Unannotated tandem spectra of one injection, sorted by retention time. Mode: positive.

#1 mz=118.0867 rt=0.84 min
Product m/z,INTENSITY %
116.9644,21
118.0869,100
118.4323,6

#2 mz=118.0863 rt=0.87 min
Product m/z,INTENSITY %
98.9850,39
118.0870,100

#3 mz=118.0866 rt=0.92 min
Product m/z,INTENSITY %
79.0733,5
118.0885,100

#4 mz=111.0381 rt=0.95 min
Product m/z,INTENSITY %
87.0029,100
91.0267,90
96.0099,96
107.9138,19
108.0357,12

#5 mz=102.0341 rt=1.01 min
Product m/z,INTENSITY %
79.0185,50
83.0483,41
88.0232,100
97.0268,50

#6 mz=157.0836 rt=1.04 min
Product m/z,INTENSITY %
102.9706,50
121.0689,42
133.0105,62
139.1110,53
139.9610,35
140.0387,54
157.0847,100

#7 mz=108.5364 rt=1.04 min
Product m/z,INTENSITY %
89.9620,62
90.9243,25
90.9471,58
96.0082,100

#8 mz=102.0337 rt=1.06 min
Product m/z,INTENSITY %
79.5195,31
99.5306,100
100.0320,27

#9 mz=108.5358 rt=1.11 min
Product m/z,INTENSITY %
77.9969,49
87.0020,100
89.9601,57
90.9497,97
99.0621,36

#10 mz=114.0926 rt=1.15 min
Product m/z,INTENSITY %
93.5725,3
96.0814,25
99.5376,28
114.0903,100

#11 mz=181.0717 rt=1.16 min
Product m/z,INTENSITY %
99.9326,41
99.9465,17
105.0339,42
105.9363,66
129.9673,35
135.0796,39
137.0600,41
139.0758,48
139.9610,46
141.9595,86
159.9703,100
163.0748,59
163.0936,28
164.0699,27
165.0568,37
177.9781,55

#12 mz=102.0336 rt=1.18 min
Product m/z,INTENSITY %
88.0192,86
93.9845,29
97.0325,100

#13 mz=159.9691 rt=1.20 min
Product m/z,INTENSITY %
97.9709,47
99.0443,48
113.9625,52
114.9641,53
123.0852,59
131.9721,38
141.0922,50
141.9565,42
159.9672,100

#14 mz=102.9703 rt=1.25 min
Product m/z,INTENSITY %
79.0150,51
88.0864,18
88.5235,53
97.0288,100

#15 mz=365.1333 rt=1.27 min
Product m/z,INTENSITY %
139.1110,32
141.9151,4
151.0961,41
168.9100,4
181.0145,46
235.9478,30
259.0181,30
269.9221,53
276.1235,38
295.9948,22
311.3118,35
324.8976,37
328.1665,36
350.8366,28
365.1312,100

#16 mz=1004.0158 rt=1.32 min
Product m/z,INTENSITY %
207.0601,43
227.0945,43
239.1556,27
261.0504,40
264.8413,32
341.9275,25
456.7534,37
496.4992,36
497.6648,8
541.8984,20
557.0754,47
588.0245,24
632.8899,21
782.8005,23
788.8022,37
815.1254,5
863.8833,36
902.3751,35
918.9503,24
943.9894,100
944.0683,12
944.5997,15
945.0054,34
946.0178,22
957.9660,12

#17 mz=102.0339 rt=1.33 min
Product m/z,INTENSITY %
79.0168,100
88.0229,38
91.1102,4
97.0288,35

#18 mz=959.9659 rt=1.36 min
Product m/z,INTENSITY %
74.8893,5
141.0686,14
253.9149,16
392.9906,29
470.9245,11
545.9459,37
572.9855,31
624.9931,40
657.3625,26
672.7162,34
687.8821,29
723.7771,26
731.2194,29
768.2632,26
771.9704,26
781.1552,35
784.0972,58
800.3232,11
802.3942,44
843.8950,31
854.7926,22
865.7426,18
934.0414,33
957.9662,25
958.0093,26
959.9727,100

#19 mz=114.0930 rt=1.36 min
Product m/z,INTENSITY %
114.0944,100

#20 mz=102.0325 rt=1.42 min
Product m/z,INTENSITY %
79.0167,60
84.9632,30
85.0273,40
87.9632,37
88.0238,100
97.0300,48

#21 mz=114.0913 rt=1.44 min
Product m/z,INTENSITY %
114.0260,10
114.0911,100

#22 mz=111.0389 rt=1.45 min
Product m/z,INTENSITY %
87.0028,100
88.0208,51
90.9471,36
96.0151,52
97.0287,50
98.9553,13
99.0159,44

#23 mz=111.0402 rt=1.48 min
Product m/z,INTENSITY %
87.0020,100
88.0267,36
98.9039,14
98.9751,12
99.0146,27
102.0342,31

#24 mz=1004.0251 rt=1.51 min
Product m/z,INTENSITY %
233.0862,40
381.0552,43
429.8438,39
464.9001,28
495.6979,31
502.1007,26
590.8240,29
741.3388,37
756.8669,36
803.9605,25
830.6995,40
830.9631,54
835.2838,33
835.5768,31
853.0209,30
883.3496,37
927.9759,35
943.9865,100
943.9966,67
944.9658,31
944.9804,26
944.9991,37
945.0461,38
946.0059,26
958.9941,34
974.8063,29
983.1472,35
985.3425,35

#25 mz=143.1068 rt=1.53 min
Product m/z,INTENSITY %
84.9578,81
112.0436,65
124.9671,64
125.0907,100
143.1095,90

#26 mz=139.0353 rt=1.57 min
Product m/z,INTENSITY %
76.0499,70
84.9595,100
102.9702,70
102.9882,62
111.0442,67
114.9726,52
115.9660,49
116.9662,72
120.9780,49
121.0601,35

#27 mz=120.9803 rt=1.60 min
Product m/z,INTENSITY %
84.9650,34
88.0210,55
97.0287,100
99.9922,19
102.0342,46
111.0400,34
112.0309,22

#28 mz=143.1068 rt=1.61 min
Product m/z,INTENSITY %
84.9607,27
97.1031,17
106.9639,19
109.0339,9
111.0379,56
124.9825,26
125.0953,41
125.9868,22
126.9235,33
143.1084,100

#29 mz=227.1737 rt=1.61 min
Product m/z,INTENSITY %
118.0907,50
121.0951,64
151.0373,71
163.9145,9
168.1100,49
183.1109,73
191.1418,89
193.0816,83
213.0499,74
214.0230,100
225.1066,60

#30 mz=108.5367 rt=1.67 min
Product m/z,INTENSITY %
98.5122,100

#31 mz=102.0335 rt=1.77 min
Product m/z,INTENSITY %
81.5173,40
87.5666,52
87.6150,9
88.0248,43
90.5248,100
92.5217,39
97.0293,58
99.5318,48

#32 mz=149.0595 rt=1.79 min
Product m/z,INTENSITY %
131.9740,99
132.0037,58
149.0577,100

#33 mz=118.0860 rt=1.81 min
Product m/z,INTENSITY %
86.0146,16
118.0882,100

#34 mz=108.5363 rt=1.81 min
Product m/z,INTENSITY %
90.9490,29
98.5125,100
99.6090,6
100.1653,18
106.5203,21

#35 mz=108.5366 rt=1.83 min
Product m/z,INTENSITY %
87.0044,82
88.8642,12
96.0079,35
97.5150,48
98.2328,21
98.4832,20
98.5128,100
99.2264,14

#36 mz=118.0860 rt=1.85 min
Product m/z,INTENSITY %
98.0891,2
118.0859,100

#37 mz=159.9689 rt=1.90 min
Product m/z,INTENSITY %
97.0675,100
97.9749,27
107.8931,3
113.9624,24
123.0852,31
130.9846,34
141.0935,26
141.9601,23
142.0975,31
150.9518,23
159.9680,44

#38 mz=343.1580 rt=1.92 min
Product m/z,INTENSITY %
105.0339,49
113.1003,5
163.0768,100
184.0737,35
193.1176,31
193.1978,44
200.1392,52
202.0986,36
208.9266,34
261.0023,35
283.1275,48
301.2507,40
325.2166,27
325.2811,23
341.1744,51

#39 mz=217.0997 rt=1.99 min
Product m/z,INTENSITY %
99.0423,22
113.1405,18
125.0559,25
130.9391,13
134.0097,26
141.0922,12
144.0803,42
155.1425,22
165.0874,17
174.1089,25
181.0813,28
183.1007,100
188.0706,20
200.1420,26
200.8401,22
201.1135,29

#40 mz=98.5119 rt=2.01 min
Product m/z,INTENSITY %
87.0057,74
88.0275,100
96.0054,71

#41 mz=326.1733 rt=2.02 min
Product m/z,INTENSITY %
75.8870,100
109.1004,74
151.9256,30
152.1119,70
156.0724,69
161.0941,67
179.0700,95
180.1010,62
181.8821,25
193.0486,72
194.1024,95
195.1091,56
198.0440,84
223.1099,30
226.8880,84
236.1738,77
238.8116,69
255.1328,23
264.1172,92
267.0134,59
291.1208,75
294.7375,72
299.9376,66
304.0173,38
310.0189,84
310.1449,72
316.1816,54
324.2458,75

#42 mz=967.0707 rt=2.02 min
Product m/z,INTENSITY %
238.9559,46
267.1271,25
365.1742,28
373.0302,38
373.1531,30
377.0301,26
409.9621,33
426.1466,33
479.1307,26
506.9992,28
546.8661,27
559.9508,29
565.9646,35
566.9724,26
583.0365,24
676.5786,28
678.9587,34
712.0645,36
742.1835,30
789.9587,38
846.6405,26
849.9408,34
865.9943,45
879.4957,34
894.5934,38
913.6132,33
922.0125,100
923.0007,28

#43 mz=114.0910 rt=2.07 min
Product m/z,INTENSITY %
113.0242,42
114.0600,26
114.0928,100
114.1174,6
114.1471,9

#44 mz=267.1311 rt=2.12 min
Product m/z,INTENSITY %
117.0840,26
120.0823,43
121.0732,31
121.0973,39
128.0908,43
128.1066,22
138.0625,35
151.1082,34
166.0466,13
203.0804,23
208.1801,26
226.0353,24
232.1310,27
249.1102,26
250.9333,21
251.1807,29
267.1306,100

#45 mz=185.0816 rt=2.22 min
Product m/z,INTENSITY %
121.0995,30
123.0587,38
125.0592,40
127.0400,34
127.9739,28
139.0734,35
143.1207,41
143.9972,30
153.0530,97
154.0598,37
167.0703,31
167.1089,46
169.0883,39
170.0565,40
185.0827,100

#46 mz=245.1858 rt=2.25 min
Product m/z,INTENSITY %
86.0954,34
95.0560,33
99.0443,23
107.0832,25
123.0786,34
124.9337,19
132.0254,28
134.1708,18
147.0621,20
153.0941,26
155.1078,19
169.1250,30
187.0959,28
188.0952,22
193.0872,36
199.0523,28
201.1022,40
208.1314,22
209.1555,34
211.1322,31
226.1011,29
229.2145,22
234.9046,23
237.2045,15
245.1889,100

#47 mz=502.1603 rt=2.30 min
Product m/z,INTENSITY %
137.0600,45
139.0360,18
151.0717,21
166.0852,23
210.0661,18
214.0639,26
239.0943,14
255.1170,12
282.1083,28
285.1617,15
286.3176,12
313.2018,29
314.1313,27
317.0802,15
329.0207,17
338.1922,18
346.9675,17
358.6959,14
361.2455,17
369.1091,14
385.2032,12
411.0497,17
427.2349,14
471.0153,16
480.1365,13
485.0582,13
500.2496,15
502.1587,100

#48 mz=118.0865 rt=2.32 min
Product m/z,INTENSITY %
82.7515,2
118.0867,100

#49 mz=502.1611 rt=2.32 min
Product m/z,INTENSITY %
129.1076,29
154.0599,27
230.0973,35
237.0148,24
242.1410,32
258.1392,28
263.0393,19
266.1177,22
275.0709,20
278.9652,21
285.1113,27
285.1684,22
289.0724,29
317.0830,24
323.1587,18
328.0334,29
331.1770,24
332.2161,24
370.0875,25
445.0779,27
467.1576,18
486.1403,19
486.2148,18
492.7328,19
500.1558,22
500.2451,29
500.5520,25
502.1552,100

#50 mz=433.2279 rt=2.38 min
Product m/z,INTENSITY %
128.0504,48
132.1042,56
133.1046,35
147.0742,55
175.0809,39
183.1091,57
203.0578,42
203.1032,50
207.0688,37
209.0761,37
231.1116,35
231.1709,42
233.0923,53
256.1272,42
269.0760,37
276.1071,56
283.0875,47
284.1234,100
285.1180,37
288.1133,53
302.1335,97
303.1376,37
318.1111,35
326.1459,44
330.1033,44
416.1721,41
431.1969,39
431.7254,43

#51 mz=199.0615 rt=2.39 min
Product m/z,INTENSITY %
88.0733,32
96.0541,41
99.0404,39
123.0367,48
125.0204,50
129.9674,44
140.0464,42
140.9978,26
141.0899,36
152.0457,31
155.0138,34
155.0675,51
158.9566,48
161.0664,52
163.0784,19
166.0596,36
166.0929,38
167.0396,54
168.8429,5
169.0471,37
173.0795,33
181.0440,35
181.0868,35
181.1189,57
182.0913,31
199.0623,100

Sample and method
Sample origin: Homo sapiens
Instrument: maXis
Study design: Skin swabs from healthy volunteers were collected weekly over 9 weeks while beauty product use was stopped, then a set of common products was applied, then normal routines resumed. The study asks how personal care products change skin chemistry and how long their ingredients persist.
Treatment: personal products resumed
Clinical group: healthy
Material: skin swab, Arm
Time: week 8
Method: C18 positive ESI, maXis Q-TOF
Title: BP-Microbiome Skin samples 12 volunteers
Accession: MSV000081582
